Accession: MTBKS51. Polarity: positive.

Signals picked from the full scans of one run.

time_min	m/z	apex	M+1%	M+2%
17.12	313.227	7.4e1	-	-
17.12	724.628	7.0e1	-	-
17.12	651.641	6.9e1	-	-
17.12	458.347	4.7e1	-	-
17.12	789.599	4.6e1	-	-
17.13	670.567	1.4e2	-	-
17.13	335.274	1.3e2	-	-
17.13	714.609	1.2e2	-	-
17.13	640.556	1.2e2	-	-
17.13	497.459	9.6e1	-	-
17.13	417.304	9.4e1	-	-
17.13	502.409	9.2e1	-	-
17.13	352.294	4.8e1	-	-
17.13	906.705	4.6e1	-	-
17.13	834.232	3.8e1	-	-
17.13	812.662	3.4e1	-	-
17.14	560.489	1.4e2	-	-
17.14	669.549	1.1e2	-	-
17.14	683.557	1.1e2	-	-
17.14	605.564	9.9e1	-	-
17.14	639.524	9.8e1	-	-
17.14	554.549	9.7e1	-	-
17.14	488.393	9.4e1	-	-
17.14	381.316	9.2e1	-	-
17.14	411.354	8.6e1	-	-
17.14	690.664	8.3e1	-	-
17.14	368.302	6.5e1	-	-
17.14	612.175	5.6e1	-	-
17.15	558.472	1.4e2	-	-
17.15	465.394	1.3e2	-	-
17.15	481.431	1.3e2	-	-
17.15	419.321	1.3e2	-	-
17.15	671.558	1.0e2	-	-
17.15	643.539	9.7e1	-	-
17.15	380.315	9.7e1	-	-
17.15	610.615	9.2e1	-	-
17.15	392.293	6.8e1	-	-
17.15	354.282	6.0e1	-	-
17.15	369.306	5.4e1	-	-
17.16	494.442	1.4e2	-	-
17.16	629.524	1.4e2	-	-
17.16	495.445	1.3e2	-	-
17.16	581.473	1.1e2	-	-
17.16	526.524	7.9e1	-	-
17.16	486.380	7.4e1	-	-
17.16	474.375	6.2e1	-	-
17.16	402.288	6.0e1	-	-
17.16	229.138	3.8e1	-	-
17.17	393.311	1.2e2	-	-
17.17	746.569	1.1e2	-	-
17.17	595.578	9.3e1	-	-
17.17	697.583	8.4e1	-	-
17.17	533.360	7.9e1	-	-
17.17	653.524	7.1e1	-	-
17.17	501.402	1.3e2	-	-
17.17	415.295	1.2e2	-	-
17.17	667.562	9.5e1	-	-
17.17	511.489	8.9e1	-	-
17.17	394.332	8.6e1	-	-
17.17	652.659	8.2e1	-	-
17.17	511.385	6.5e1	-	-
17.17	663.636	6.4e1	-	-
17.17	358.257	4.5e1	-	-
17.18	405.312	1.1e2	-	-
17.18	530.436	1.1e2	-	-
17.18	582.583	1.0e2	-	-
17.18	664.650	1.0e2	-	-
17.18	577.536	1.0e2	-	-
17.18	511.481	9.0e1	-	-
17.18	436.376	7.9e1	-	-
17.18	367.307	7.2e1	-	-
17.18	707.477	5.2e1	-	-
17.18	542.551	4.1e1	-	-
17.19	596.495	1.2e2	-	-
17.19	478.414	1.2e2	-	-
17.19	443.330	1.2e2	-	-
17.19	544.454	1.1e2	-	-
17.19	712.600	1.0e2	-	-
17.19	273.161	9.6e1	-	-
17.19	399.298	8.5e1	-	-
17.19	102.088	8.3e1	-	-
17.19	582.481	8.0e1	-	-
17.19	498.496	5.5e1	-	-
17.19	796.694	3.7e1	-	-
17.20	588.526	1.3e2	-	-
17.20	686.584	1.3e2	-	-
17.20	696.588	8.7e1	-	-
17.20	669.564	8.6e1	-	-
17.20	383.326	7.2e1	-	-
17.20	651.652	5.3e1	-	-
17.20	430.322	4.5e1	-	-
17.20	751.633	4.0e1	-	-
17.21	623.566	1.3e2	-	-
17.21	660.619	1.2e2	-	-
17.21	437.374	1.1e2	-	-
17.21	395.330	9.8e1	-	-
17.21	693.590	8.8e1	-	-
17.21	638.643	8.3e1	-	-
17.21	666.668	7.0e1	-	-
17.21	354.277	5.3e1	-	-
17.21	757.618	5.1e1	-	-
17.21	621.408	4.0e1	-	-
17.22	583.480	1.3e2	-	-
17.22	453.399	1.1e2	-	-
17.22	595.485	9.7e1	-	-
17.22	500.400	7.9e1	-	-
17.22	717.555	7.5e1	-	-
17.22	486.388	7.3e1	-	-
17.22	368.298	5.6e1	-	-
17.22	569.572	5.2e1	-	-
17.22	798.644	4.7e1	-	-
17.22	577.515	1.3e2	-	-
17.22	668.577	8.9e1	-	-
17.22	436.368	8.0e1	-	-
17.22	420.324	7.7e1	-	-
17.22	713.602	6.7e1	-	-
17.22	625.624	6.0e1	-	-
17.23	452.393	1.4e2	-	-
17.23	518.440	1.2e2	-	-
17.23	551.513	1.1e2	-	-
17.23	651.551	8.0e1	-	-
17.23	367.312	6.3e1	-	-
17.23	339.342	4.4e1	-	-
17.24	657.547	1.3e2	-	-
17.24	633.559	1.3e2	-	-
17.24	568.563	1.3e2	-	-
17.24	650.641	1.2e2	-	-
17.24	713.589	7.2e1	-	-
17.24	724.625	6.7e1	-	-
17.24	431.333	5.7e1	-	-
17.25	499.395	1.3e2	-	-
17.25	644.590	1.2e2	-	-
17.25	599.499	1.2e2	-	-
17.25	544.456	1.0e2	-	-
17.25	469.427	8.7e1	-	-
17.25	526.524	7.4e1	-	-
17.25	745.580	6.9e1	-	-
17.25	674.514	6.6e1	-	-
17.25	691.506	5.2e1	-	-
17.26	423.341	1.3e2	-	-
17.26	397.331	8.4e1	-	-
17.26	313.232	8.2e1	-	-
17.26	229.138	4.5e1	-	-
17.26	541.552	3.3e1	-	-
17.27	492.428	1.2e2	-	-
17.27	399.311	9.7e1	-	-
17.27	669.553	8.2e1	-	-
17.27	367.308	5.3e1	-	-
17.27	355.276	4.6e1	-	-
17.27	784.608	4.1e1	-	-
17.28	532.458	1.3e2	-	-
17.28	480.422	1.1e2	-	-
17.28	471.359	9.7e1	-	-
17.28	402.291	5.4e1	-	-
17.28	716.686	4.9e1	-	-
17.28	771.604	4.2e1	-	-
17.28	547.363	4.0e1	-	-
17.28	549.487	1.4e2	-	-
17.28	627.521	1.3e2	-	-
17.28	540.443	1.1e2	-	-
17.28	558.476	1.1e2	-	-
17.28	672.525	9.3e1	-	-
17.28	702.684	5.3e1	-	-
17.28	195.121	3.6e1	-	-
17.28	870.703	3.2e1	-	-
17.29	621.559	1.3e2	-	-
17.29	662.632	1.3e2	-	-
17.29	585.491	1.3e2	-	-
17.29	583.472	1.2e2	-	-
17.29	698.597	1.1e2	-	-
17.29	643.543	1.1e2	-	-
17.29	466.408	1.0e2	-	-
17.29	726.620	9.8e1	-	-
17.29	511.481	8.4e1	-	-
17.29	474.383	7.3e1	-	-
17.29	382.328	3.5e1	-	-
17.30	569.467	1.3e2	-	-
17.30	481.431	1.2e2	-	-
17.30	417.305	1.0e2	-	-
17.30	611.503	9.0e1	-	-
17.30	488.395	8.4e1	-	-
17.30	497.467	8.3e1	-	-
17.30	525.510	7.6e1	-	-
17.30	723.592	6.2e1	-	-
17.30	536.154	5.2e1	-	-
17.30	426.386	5.0e1	-	-
17.31	489.404	1.3e2	-	-
17.31	589.506	1.3e2	-	-
17.31	652.545	8.1e1	-	-
17.31	740.630	6.8e1	-	-
17.31	788.620	5.9e1	-	-
17.31	718.695	5.4e1	-	-
17.31	652.667	5.2e1	-	-
17.31	770.643	4.4e1	-	-
17.32	583.486	1.3e2	-	-
17.32	662.641	1.2e2	-	-
17.32	510.473	1.2e2	-	-
17.32	640.538	9.9e1	-	-
17.32	480.428	9.7e1	-	-
17.32	217.103	8.6e1	-	-
